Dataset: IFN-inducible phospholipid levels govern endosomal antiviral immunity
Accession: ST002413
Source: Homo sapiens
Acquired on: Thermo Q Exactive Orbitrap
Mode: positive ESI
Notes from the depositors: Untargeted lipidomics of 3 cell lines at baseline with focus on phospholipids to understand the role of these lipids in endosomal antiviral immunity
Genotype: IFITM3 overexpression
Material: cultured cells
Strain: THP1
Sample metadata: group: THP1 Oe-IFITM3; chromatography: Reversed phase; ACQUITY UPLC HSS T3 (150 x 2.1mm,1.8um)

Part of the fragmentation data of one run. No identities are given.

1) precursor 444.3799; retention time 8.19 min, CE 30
59.0613 100
244.4549 8
261.2042 8
235.5720 7
87.3249 7
63.3632 7
109.7195 7
65.5956 6
51.6288 5
50.4959 5

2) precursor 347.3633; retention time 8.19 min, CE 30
118.1232 100
230.2487 52
104.9926 21
139.8194 19
57.0709 19
84.0288 18
127.1375 17
79.9427 15
58.0663 13

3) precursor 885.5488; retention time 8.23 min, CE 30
341.3055 100
184.0730 40
71.0864 37
95.0858 37
626.5244 36
201.1641 33
369.0803 32
243.2128 30
74.0154 26

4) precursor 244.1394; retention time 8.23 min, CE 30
119.0195 100
142.0351 77
98.9758 70
160.0456 65
161.0658 59
116.9862 42
179.0762 34
101.0089 32
161.0403 27
178.0564 22
104.9926 21
162.0429 20
80.9486 20
180.0774 19

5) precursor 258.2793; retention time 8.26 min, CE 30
98.9759 100
116.9862 46
176.9829 28
134.9963 19
158.9723 18
158.0132 16
258.2793 15
140.0016 13
177.0432 13
256.2640 8
175.9857 8
176.0226 8
153.9671 6
58.0660 6

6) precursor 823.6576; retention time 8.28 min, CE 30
184.0735 100
423.3217 89
92.0779 35
424.3264 28
372.2401 13
333.0323 13

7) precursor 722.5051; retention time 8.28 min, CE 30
184.0741 100
89.0606 79
92.0779 65
87.0447 49
71.0862 45
133.0857 44
540.2988 41
363.9001 34
112.8961 32

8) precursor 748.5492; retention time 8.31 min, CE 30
184.0733 100
86.0970 7
696.8099 6
185.0764 6
527.6808 6
167.8566 6
62.0301 5
52.9973 5

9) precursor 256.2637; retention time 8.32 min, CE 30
256.2631 100
58.0660 66
176.0230 64
175.9845 60
98.9760 58
158.0123 56
81.0710 25
194.9933 23
57.0708 22
101.0776 20
106.9305 19

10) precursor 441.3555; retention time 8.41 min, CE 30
59.0613 100
441.3556 51
92.0786 43
325.3920 29
112.8960 27
166.0859 26
382.7513 26
238.9462 24
69.0623 22
116.8988 21
75.0195 19

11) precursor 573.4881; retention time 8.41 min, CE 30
92.0798 100
92.0738 69
81.0704 58
95.0861 44
377.9074 44
121.1011 44
109.1016 43
388.0650 39
81.9181 36
85.1014 35
53.9852 33

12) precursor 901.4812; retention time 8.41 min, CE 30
286.9902 100
592.6683 15
349.9300 14
373.1135 14
265.8958 12
67.0553 12
802.8391 12
168.8273 11
395.0096 11
95.0861 11
69.0899 10

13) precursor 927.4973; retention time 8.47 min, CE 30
286.9905 100
287.9932 12
283.0184 12
381.8707 11
927.4905 10
505.3091 9
173.0934 8
129.0183 8
95.8576 8
81.0706 7
66.8905 7

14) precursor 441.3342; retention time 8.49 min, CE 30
92.0770 100
59.0612 89
441.3324 71
112.8965 46
108.8672 38
120.8795 36
75.9985 31

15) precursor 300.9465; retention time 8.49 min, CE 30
240.2321 100
136.9400 65
92.0758 54
241.2356 23
92.0812 22
295.0333 21
72.0323 19
286.7117 18
235.2421 18
69.0331 18
59.0611 18
251.1426 18
208.0234 17

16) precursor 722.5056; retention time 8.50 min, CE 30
184.0732 100
133.0858 13
92.0792 12
424.1903 10
89.0608 9
649.2238 9
195.8095 9
146.9592 9
598.2580 8
62.9813 7
66.9346 7

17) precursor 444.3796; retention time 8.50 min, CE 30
59.0613 100
263.2276 12
118.7848 12
160.7568 11
92.3443 11
71.7660 10
59.4059 9
79.7755 9

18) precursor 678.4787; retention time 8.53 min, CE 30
184.0732 100
89.0603 75
92.0751 50
92.0799 50
169.0263 40
190.9225 37
188.9604 34
616.8895 34
473.2436 33

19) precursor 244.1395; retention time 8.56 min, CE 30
119.0193 100
142.0351 80
161.0658 76
98.9760 60
160.0449 54
101.0090 43
116.9861 33
179.0769 27
137.0293 27
80.9484 25
101.9506 24
161.0412 22
104.9928 21
178.0568 19

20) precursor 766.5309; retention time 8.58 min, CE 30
184.0730 100
89.0604 40
92.0767 33
256.9608 16
263.7366 16
87.9059 14

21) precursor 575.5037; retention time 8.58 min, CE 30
95.0862 100
81.0706 86
92.0761 69
69.0707 63
83.0862 62
575.5018 52
135.1172 45
109.1020 37
97.1017 37
121.1012 34
261.1537 29
88.1123 28
92.0814 26
273.2578 26

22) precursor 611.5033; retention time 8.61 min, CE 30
92.0782 100
81.0705 47
382.9912 42
59.0614 39
390.0303 32
157.1007 32
149.8594 31
202.9886 29
92.0725 27
61.9197 26

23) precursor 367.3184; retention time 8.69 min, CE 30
367.3173 100
71.0865 21
104.9935 19
81.0702 16
258.8105 15
241.1140 13
135.1696 13

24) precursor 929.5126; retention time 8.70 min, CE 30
286.9902 100
929.5201 15
651.5355 7
287.9947 6
92.0764 6
485.2011 5

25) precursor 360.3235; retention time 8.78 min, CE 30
360.3229 100
132.1383 91
92.0754 70
92.0806 39
95.0861 39
68.0187 29
153.0123 28
59.0613 27
57.9585 23

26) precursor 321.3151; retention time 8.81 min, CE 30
321.3141 100
95.0861 81
83.0862 78
69.0707 71
109.1017 58
97.1018 57
81.0705 50
104.9926 44
57.0707 35
55.0551 35
121.1020 33
111.1169 32
92.0747 31
135.1177 24

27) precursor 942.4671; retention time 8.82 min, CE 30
341.3047 100
360.1508 69
92.0803 55
92.0751 52
853.1786 38
82.0081 30
261.9151 30

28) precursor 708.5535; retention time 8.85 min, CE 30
184.0733 100
86.0971 10
185.0770 5

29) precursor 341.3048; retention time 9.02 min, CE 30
341.3036 100
57.0708 98
71.0864 78
83.0862 71
97.1018 61
85.1018 51
81.0706 48
240.2320 47
69.0707 46
95.0861 45
111.1174 35
109.1016 34
92.0779 31
114.0916 27

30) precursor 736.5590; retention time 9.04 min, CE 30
184.0734 100
185.0770 6
86.0970 5

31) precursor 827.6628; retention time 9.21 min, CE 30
184.0733 100
86.0970 9
124.9998 4

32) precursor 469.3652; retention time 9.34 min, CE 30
469.3647 100
59.0613 46
102.1284 35
92.0754 34
137.0894 25
330.2689 23
54.9279 18

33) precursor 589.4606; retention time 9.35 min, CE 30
59.0613 100

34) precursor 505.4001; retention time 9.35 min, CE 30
59.0612 100
353.0710 6
71.0861 5
53.0461 4

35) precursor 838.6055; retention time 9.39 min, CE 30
184.0733 100
86.0971 6
369.3362 6
185.0770 6
653.5501 5
95.0861 4

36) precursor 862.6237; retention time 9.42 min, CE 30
264.2683 100
184.0733 44
265.2718 22
282.2789 13
252.2684 11
520.5091 9

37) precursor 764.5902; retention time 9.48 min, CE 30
184.0734 100
86.0971 7
185.0769 6

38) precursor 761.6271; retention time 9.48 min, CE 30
184.0734 100
86.0971 6

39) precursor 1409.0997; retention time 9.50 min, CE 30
184.0733 100
185.0770 6
125.0000 5

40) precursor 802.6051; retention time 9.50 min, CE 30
184.0734 100
146.9818 24
86.0971 15
621.4850 12
185.0768 6
92.0783 5

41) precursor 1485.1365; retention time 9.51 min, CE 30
184.0733 100
125.0000 6
185.0769 5

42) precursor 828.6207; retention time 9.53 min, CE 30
184.0733 100
86.0971 12
146.9814 9
185.0775 6
645.4843 5

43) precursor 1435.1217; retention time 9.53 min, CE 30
184.0734 100
185.0770 5
125.0000 5

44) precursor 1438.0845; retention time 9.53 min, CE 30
184.0733 100
185.0769 7
125.0001 5

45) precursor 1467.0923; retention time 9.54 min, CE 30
184.0733 100
185.0770 7
125.0000 6

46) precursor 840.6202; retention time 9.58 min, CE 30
184.0734 100
86.0971 8
185.0770 6

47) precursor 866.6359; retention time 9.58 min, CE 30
184.0733 100
86.0971 7
185.0769 6

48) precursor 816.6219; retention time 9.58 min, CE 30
184.0733 100
185.0770 7
86.0970 7

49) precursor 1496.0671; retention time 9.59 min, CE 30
184.0733 100
185.0770 6
125.0000 6

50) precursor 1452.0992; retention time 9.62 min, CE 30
184.0733 100
185.0769 6
125.0000 5

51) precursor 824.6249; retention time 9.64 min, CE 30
184.0733 100
86.0971 6
185.0770 6

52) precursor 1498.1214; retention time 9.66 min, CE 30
184.0733 100
125.0000 5
185.0769 5

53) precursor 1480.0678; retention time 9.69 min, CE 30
184.0733 100
185.0768 5
124.9999 5

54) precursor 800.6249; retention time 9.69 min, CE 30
184.0733 100
86.0970 8
185.0768 7

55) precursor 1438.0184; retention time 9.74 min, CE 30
184.0734 100
575.5042 16
576.5073 6
185.0768 6
125.0000 5
359.2585 5

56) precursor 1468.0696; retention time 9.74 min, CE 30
184.0733 100
185.0768 6
125.0000 5

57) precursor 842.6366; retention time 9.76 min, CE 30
184.0733 100
185.0769 6
86.0971 6

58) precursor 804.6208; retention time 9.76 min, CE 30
184.0733 100
146.9817 14
86.0971 9
185.0769 7
623.5013 6

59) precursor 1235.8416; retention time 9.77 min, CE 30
92.0802 100
92.0746 91
184.0729 88
1170.7491 60
1104.7292 52
359.3818 51
87.9925 45

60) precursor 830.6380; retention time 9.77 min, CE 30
184.0734 100
86.0971 10
146.9818 8
185.0770 6
647.4997 5

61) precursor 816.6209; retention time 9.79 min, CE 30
184.0733 100
185.0769 6
86.0971 6

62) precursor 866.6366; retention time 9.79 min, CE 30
184.0733 100
86.0971 6
185.0769 5

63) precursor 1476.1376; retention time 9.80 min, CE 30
184.0733 100
185.0769 6
125.0000 5

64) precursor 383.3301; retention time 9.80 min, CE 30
383.3306 100
92.0743 56
136.9407 45
92.0806 43
247.2417 28
380.8755 22
81.0705 20
140.1022 19

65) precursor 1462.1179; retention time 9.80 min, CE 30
184.0733 100
125.0000 5
185.0768 4

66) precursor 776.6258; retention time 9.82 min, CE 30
184.0733 100
185.0769 11
86.0971 8

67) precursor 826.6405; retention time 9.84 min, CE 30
184.0733 100
86.0970 7
185.0769 7

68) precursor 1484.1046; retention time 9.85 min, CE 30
184.0733 100
124.9999 6
185.0767 5

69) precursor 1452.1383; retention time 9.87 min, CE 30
184.0733 100
185.0769 5
125.0000 5

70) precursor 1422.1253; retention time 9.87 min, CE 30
184.0734 100
185.0770 5
125.0000 4

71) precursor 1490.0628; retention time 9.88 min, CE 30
184.0733 100
185.0769 6
125.0000 5

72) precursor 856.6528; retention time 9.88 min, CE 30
184.0734 100
86.0971 10
185.0769 8

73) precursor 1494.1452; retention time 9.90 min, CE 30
184.0733 100
185.0769 5
125.0000 5

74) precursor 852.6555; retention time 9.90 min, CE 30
184.0734 100
86.0971 6
185.0772 5

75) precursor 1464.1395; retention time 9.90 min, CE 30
184.0733 100
185.0769 6
125.0000 5

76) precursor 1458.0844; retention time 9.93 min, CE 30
184.0733 100
125.0000 5

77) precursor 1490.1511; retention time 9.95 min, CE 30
184.0733 100
185.0768 6
125.0000 6

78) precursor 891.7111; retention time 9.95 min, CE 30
184.0733 100
86.0971 6
185.0764 4

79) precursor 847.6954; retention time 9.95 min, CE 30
184.0733 100
185.0769 9
86.0970 6

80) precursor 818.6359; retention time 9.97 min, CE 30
184.0733 100
185.0769 6
86.0971 6

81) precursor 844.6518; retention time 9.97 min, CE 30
184.0733 100
185.0769 6
86.0971 5

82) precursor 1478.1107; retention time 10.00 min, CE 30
184.0733 100
185.0768 5
125.0000 5

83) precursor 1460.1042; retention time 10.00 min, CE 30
184.0733 100
185.0769 5
125.0000 5

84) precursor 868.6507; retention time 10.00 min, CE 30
184.0733 100
86.0971 7
185.0765 6

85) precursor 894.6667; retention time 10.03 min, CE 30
184.0733 100
86.0970 6
185.0770 5

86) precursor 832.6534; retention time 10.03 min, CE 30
184.0733 100
86.0970 7
185.0769 6

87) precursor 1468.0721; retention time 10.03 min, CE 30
184.0733 100
577.5187 37
603.5339 19
578.5218 15
359.2572 11
392.2913 6
121.1012 5
185.0770 5
337.2739 5
109.1014 5
135.1171 4
125.0001 4

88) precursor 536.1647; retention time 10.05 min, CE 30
264.2684 100
299.0616 71
167.0555 31
300.0623 19
149.0449 14
282.2791 13
73.0476 11
301.0594 11
91.0580 11
344.9769 11
252.2686 10
415.0368 9
239.0950 8
359.0283 7

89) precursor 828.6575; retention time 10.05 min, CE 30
184.0733 100
185.0769 6
86.0971 6

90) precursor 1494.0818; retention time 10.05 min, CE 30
184.0732 100
603.5342 40
604.5378 17
359.2577 13
392.2921 7
185.0769 6
627.5347 5
125.0000 5
109.1015 5
135.1169 4
121.1014 4

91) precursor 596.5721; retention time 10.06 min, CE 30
59.0613 100
